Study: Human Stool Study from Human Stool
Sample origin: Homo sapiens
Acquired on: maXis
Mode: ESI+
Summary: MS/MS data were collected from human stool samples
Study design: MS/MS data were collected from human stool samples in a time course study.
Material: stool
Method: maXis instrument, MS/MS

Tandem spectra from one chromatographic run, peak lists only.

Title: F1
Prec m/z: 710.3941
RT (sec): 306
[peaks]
peak 95.0502 23; peak 111.0430 21; peak 133.0855 51; peak 155.0746 20; peak 177.1090 54;
peak 199.0972 20; peak 217.1061 19; peak 221.1361 19; peak 243.1243 23; peak 261.1296 29;
peak 305.1538 20; peak 349.1795 26; peak 393.2073 50; peak 437.2303 69; peak 481.2581 55;
peak 525.2843 100; peak 526.3007 20; peak 569.3083 33

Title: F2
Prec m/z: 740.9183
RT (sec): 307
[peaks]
peak 111.0453 26; peak 131.0697 16; peak 133.0859 100; peak 155.0692 22; peak 177.1107 64;
peak 199.0950 23; peak 217.1014 17; peak 261.1251 31; peak 287.1439 15; peak 305.1538 27;
peak 331.1690 20; peak 349.1841 35; peak 375.1999 17; peak 393.2047 34; peak 437.2314 28;
peak 481.2564 55; peak 525.2833 37; peak 569.3112 25

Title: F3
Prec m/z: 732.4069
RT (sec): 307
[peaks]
peak 111.0445 19; peak 131.0692 18; peak 133.0853 100; peak 134.0892 23; peak 155.0685 17;
peak 173.0751 24; peak 177.1100 64; peak 239.1470 17; peak 243.1191 25; peak 261.1305 18;
peak 287.1461 30; peak 305.1520 45; peak 349.1797 39; peak 393.2041 34; peak 437.2309 58;
peak 481.2560 54; peak 525.2800 40; peak 569.3118 31

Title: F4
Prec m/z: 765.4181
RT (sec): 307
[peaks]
peak 133.0849 36; peak 137.0583 7; peak 155.0704 6; peak 175.0969 5; peak 177.1106 20;
peak 261.1259 6; peak 305.1576 6; peak 349.1788 10; peak 375.1962 10; peak 393.2058 8;
peak 437.2332 7; peak 481.2595 6; peak 525.2800 15; peak 569.3127 6; peak 762.4008 14;
peak 762.9041 13; peak 763.4061 8; peak 765.4094 100

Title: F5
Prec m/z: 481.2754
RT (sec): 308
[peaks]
peak 89.0570 20; peak 102.0674 24; peak 111.0424 31; peak 113.0617 36; peak 126.0921 25;
peak 133.0848 100; peak 136.0790 22; peak 155.0688 41; peak 177.1105 47; peak 180.0974 23;
peak 189.0423 20; peak 191.1069 20; peak 201.0033 22; peak 251.0288 25; peak 283.0948 19;
peak 296.1148 20; peak 349.1858 35; peak 437.2250 29

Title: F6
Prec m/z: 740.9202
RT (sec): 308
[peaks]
peak 111.0433 20; peak 133.0860 100; peak 155.0696 16; peak 177.1101 50; peak 199.0945 11;
peak 221.1366 14; peak 261.1272 21; peak 287.1448 16; peak 305.1559 14; peak 331.1734 13;
peak 349.1790 26; peak 350.1889 11; peak 393.2078 26; peak 437.2317 22; peak 481.2576 32;
peak 525.2842 23; peak 569.3052 20; peak 613.3307 13

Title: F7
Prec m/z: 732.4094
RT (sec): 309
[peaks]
peak 111.0453 19; peak 133.0861 100; peak 155.0697 20; peak 177.1099 84; peak 199.0933 25;
peak 217.1050 24; peak 243.1189 18; peak 261.1300 25; peak 305.1534 41; peak 349.1812 27;
peak 393.2094 33; peak 437.2324 54; peak 481.2582 68; peak 525.2849 56; peak 526.2825 25;
peak 569.3102 54; peak 570.3141 19; peak 613.3290 23

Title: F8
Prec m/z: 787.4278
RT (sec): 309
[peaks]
peak 133.0845 25; peak 144.0736 5; peak 177.1113 11; peak 217.1063 4; peak 283.1711 5;
peak 287.1416 4; peak 349.1789 8; peak 393.2070 6; peak 437.2333 7; peak 481.2607 9;
peak 525.2846 7; peak 569.3080 8; peak 613.3338 6; peak 784.4129 11; peak 784.9174 9;
peak 785.4279 6; peak 785.9200 7; peak 787.4280 100

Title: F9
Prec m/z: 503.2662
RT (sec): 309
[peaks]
peak 133.0856 64; peak 145.0153 29; peak 177.1105 27; peak 180.0987 31; peak 217.1032 37;
peak 233.0717 52; peak 261.1263 44; peak 305.1559 52; peak 348.1095 27; peak 349.1790 55;
peak 393.2062 35; peak 409.1703 27; peak 437.2342 100; peak 481.2591 99; peak 482.2532 27;
peak 492.2590 29; peak 501.5838 32; peak 503.2615 29

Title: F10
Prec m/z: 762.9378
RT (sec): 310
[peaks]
peak 133.0861 100; peak 155.0715 14; peak 177.1128 47; peak 243.1240 14; peak 244.1297 13;
peak 287.1470 14; peak 305.1565 19; peak 331.1730 14; peak 349.1828 28; peak 393.2087 20;
peak 437.2335 41; peak 438.2396 13; peak 481.2638 32; peak 482.2655 14; peak 525.2840 32;
peak 526.2929 14; peak 569.3122 32; peak 613.3373 15

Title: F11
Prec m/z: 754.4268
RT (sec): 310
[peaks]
peak 131.0719 23; peak 133.0872 100; peak 155.0700 24; peak 177.1117 74; peak 217.1013 20;
peak 221.1392 19; peak 243.1221 17; peak 261.1311 26; peak 287.1472 25; peak 305.1589 41;
peak 349.1842 32; peak 375.2017 21; peak 393.2087 38; peak 437.2351 49; peak 481.2641 62;
peak 482.2627 27; peak 525.2894 52; peak 569.3171 26

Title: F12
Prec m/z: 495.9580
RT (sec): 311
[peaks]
peak 91.0492 18; peak 109.0620 18; peak 111.0453 37; peak 113.0596 18; peak 131.0719 22;
peak 133.0861 100; peak 137.0599 35; peak 151.0944 22; peak 155.0707 43; peak 177.1127 26;
peak 180.1036 19; peak 184.0727 26; peak 195.1200 18; peak 243.1244 22; peak 260.0987 15;
peak 375.1871 16; peak 393.2068 17; peak 482.2642 18

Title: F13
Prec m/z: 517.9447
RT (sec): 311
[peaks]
peak 111.0453 34; peak 133.0873 58; peak 137.0611 24; peak 177.1106 42; peak 207.0558 23;
peak 233.0688 39; peak 261.1325 38; peak 277.0975 37; peak 305.1551 53; peak 349.1831 91;
peak 375.1946 26; peak 393.2084 45; peak 394.2158 23; peak 437.2365 72; peak 481.2630 100;
peak 515.9395 43; peak 516.2667 56; peak 517.9380 67

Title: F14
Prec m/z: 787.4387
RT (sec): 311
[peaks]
peak 133.0867 37; peak 155.0706 9; peak 157.0899 5; peak 175.0958 5; peak 177.1129 22;
peak 178.1188 5; peak 287.1411 7; peak 305.1554 6; peak 349.1815 11; peak 393.2131 8;
peak 437.2336 8; peak 463.2529 6; peak 481.2618 7; peak 525.2883 7; peak 784.4258 12;
peak 784.9288 19; peak 785.4285 11; peak 787.4329 100

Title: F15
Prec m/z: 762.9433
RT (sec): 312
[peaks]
peak 133.0879 100; peak 137.0617 18; peak 155.0718 14; peak 175.0963 15; peak 177.1127 53;
peak 221.1387 16; peak 243.1243 16; peak 244.1298 26; peak 287.1501 18; peak 305.1595 21;
peak 349.1870 25; peak 375.1999 15; peak 393.2130 24; peak 437.2364 37; peak 481.2646 28;
peak 482.2693 16; peak 525.2940 28; peak 569.3196 15

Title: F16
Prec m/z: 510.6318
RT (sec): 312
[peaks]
peak 99.0456 15; peak 111.0451 31; peak 113.0592 22; peak 133.0866 100; peak 144.0779 18;
peak 155.0721 29; peak 177.1122 43; peak 195.1269 16; peak 199.0977 16; peak 216.0831 17;
peak 217.1083 15; peak 238.0976 15; peak 261.1269 32; peak 331.1742 16; peak 393.2144 29;
peak 437.2399 34; peak 481.2656 34; peak 482.2755 18

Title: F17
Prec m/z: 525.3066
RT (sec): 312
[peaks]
peak 111.0445 22; peak 113.0647 15; peak 133.0885 100; peak 137.0594 13; peak 174.0723 16;
peak 177.1129 55; peak 217.1068 13; peak 261.1311 26; peak 277.0968 20; peak 287.1461 22;
peak 305.1585 23; peak 327.2009 14; peak 349.1848 18; peak 393.2119 27; peak 401.2047 17;
peak 437.2383 34; peak 438.2528 14; peak 481.2673 21

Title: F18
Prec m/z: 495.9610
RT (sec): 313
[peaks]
peak 111.0449 31; peak 113.0621 17; peak 120.0840 17; peak 133.0871 100; peak 134.0907 33;
peak 137.0880 23; peak 139.0747 21; peak 147.0456 16; peak 159.1036 15; peak 166.0829 16;
peak 177.1135 33; peak 181.0636 16; peak 199.0973 16; peak 211.1415 18; peak 251.0801 21;
peak 260.1080 20; peak 352.2117 18; peak 459.2451 15

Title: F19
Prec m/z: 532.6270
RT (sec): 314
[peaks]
peak 133.0887 37; peak 155.0740 16; peak 204.0785 17; peak 233.0711 30; peak 277.1007 15;
peak 293.0718 17; peak 305.1575 25; peak 331.1827 16; peak 349.1892 35; peak 393.2152 54;
peak 437.2415 43; peak 438.2480 22; peak 481.2690 67; peak 525.2942 62; peak 526.3016 25;
peak 530.6189 51; peak 530.9555 42; peak 532.6235 100

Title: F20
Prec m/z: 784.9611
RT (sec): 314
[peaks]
peak 111.0473 16; peak 133.0889 100; peak 137.0619 19; peak 144.0797 15; peak 155.0729 19;
peak 177.1160 60; peak 287.1508 21; peak 305.1590 23; peak 327.2058 19; peak 349.1867 23;
peak 375.2060 16; peak 393.2106 32; peak 437.2416 37; peak 438.2430 17; peak 481.2686 40;
peak 525.2981 50; peak 569.3213 35; peak 613.3434 17

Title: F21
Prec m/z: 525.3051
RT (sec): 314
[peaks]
peak 95.0500 22; peak 102.0702 19; peak 111.0446 38; peak 133.0896 100; peak 155.0736 29;
peak 174.0732 19; peak 177.1158 84; peak 189.0454 19; peak 195.1277 24; peak 217.1097 31;
peak 261.1371 22; peak 305.1585 23; peak 393.2161 34; peak 394.2208 26; peak 437.2443 35;
peak 459.2358 32; peak 481.2668 58; peak 525.2979 41

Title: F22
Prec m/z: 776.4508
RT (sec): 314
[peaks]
peak 131.0727 24; peak 133.0891 100; peak 137.0670 21; peak 177.1148 42; peak 217.1073 23;
peak 243.1214 19; peak 287.1511 22; peak 305.1616 22; peak 331.1785 22; peak 349.1855 17;
peak 393.2151 36; peak 394.2173 20; peak 437.2420 43; peak 481.2665 35; peak 482.2753 17;
peak 525.2943 35; peak 569.3245 44; peak 657.3845 22

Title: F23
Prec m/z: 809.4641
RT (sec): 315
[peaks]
peak 133.0889 14; peak 139.0750 3; peak 177.1173 15; peak 217.1108 3; peak 243.1291 4;
peak 305.1658 4; peak 349.1894 7; peak 393.2160 7; peak 437.2437 6; peak 481.2702 7;
peak 525.2999 5; peak 569.3317 6; peak 613.3560 4; peak 765.9421 3; peak 806.4573 14;
peak 806.9544 10; peak 807.4633 8; peak 809.4608 100

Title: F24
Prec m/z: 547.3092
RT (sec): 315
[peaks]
peak 133.0895 33; peak 144.0795 18; peak 155.0711 27; peak 177.1155 27; peak 233.0743 21;
peak 277.1035 32; peak 305.1602 28; peak 349.1920 33; peak 393.2175 43; peak 437.2432 37;
peak 453.2092 16; peak 481.2707 84; peak 482.2680 24; peak 525.2988 54; peak 526.3011 20;
peak 545.2956 68; peak 545.6339 77; peak 547.3019 100

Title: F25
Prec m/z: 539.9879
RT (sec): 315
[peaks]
peak 91.0504 23; peak 95.0516 24; peak 111.0469 22; peak 113.0638 20; peak 133.0885 100;
peak 155.0745 20; peak 177.1165 64; peak 217.1088 23; peak 261.1365 26; peak 304.1432 21;
peak 305.1598 22; peak 349.1893 19; peak 379.1907 18; peak 379.6962 19; peak 393.2191 30;
peak 437.2427 49; peak 481.2719 60; peak 525.2957 38

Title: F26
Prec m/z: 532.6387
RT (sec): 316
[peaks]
peak 95.0531 22; peak 133.0892 69; peak 137.0616 24; peak 177.1166 36; peak 199.1036 19;
peak 233.0802 17; peak 261.1338 29; peak 287.1517 27; peak 305.1643 35; peak 349.1895 25;
peak 375.2119 20; peak 393.2169 68; peak 419.2361 19; peak 437.2427 59; peak 481.2678 68;
peak 482.2657 20; peak 525.2974 100; peak 532.6340 38

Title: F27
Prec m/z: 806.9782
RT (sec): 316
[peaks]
peak 133.0891 100; peak 144.0785 15; peak 155.0757 21; peak 175.1004 16; peak 177.1163 55;
peak 221.1420 15; peak 261.1379 15; peak 305.1610 17; peak 349.1876 31; peak 393.2166 22;
peak 419.2317 25; peak 437.2406 17; peak 481.2711 30; peak 525.2979 38; peak 526.2999 17;
peak 569.3260 38; peak 570.3287 15; peak 613.3563 17

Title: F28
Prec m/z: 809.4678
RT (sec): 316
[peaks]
peak 133.0899 18; peak 144.0797 4; peak 155.0721 4; peak 175.1016 4; peak 177.1168 15;
peak 305.1645 6; peak 349.1914 7; peak 393.2223 6; peak 437.2477 4; peak 481.2768 8;
peak 525.2996 6; peak 569.3341 6; peak 613.3526 4; peak 806.4593 11; peak 806.9581 6;
peak 807.4652 8; peak 807.9652 4; peak 809.4662 100

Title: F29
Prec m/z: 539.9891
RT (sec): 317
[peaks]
peak 111.0474 21; peak 113.0622 16; peak 131.0751 17; peak 133.0898 100; peak 134.0940 16;
peak 137.0638 20; peak 143.0734 14; peak 155.0754 26; peak 177.1168 64; peak 199.1034 17;
peak 261.1371 28; peak 277.1040 16; peak 349.1913 22; peak 393.2172 32; peak 437.2444 29;
peak 481.2729 38; peak 525.2992 36; peak 526.3022 18

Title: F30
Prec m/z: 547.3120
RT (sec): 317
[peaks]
peak 111.0494 26; peak 133.0898 63; peak 144.0824 19; peak 166.0952 37; peak 177.1149 47;
peak 189.0488 26; peak 233.0779 27; peak 277.1034 23; peak 305.1644 37; peak 349.1923 45;
peak 350.1973 21; peak 393.2197 82; peak 437.2440 97; peak 481.2746 100; peak 482.2729 32;
peak 525.3022 90; peak 545.2980 52; peak 545.6390 59
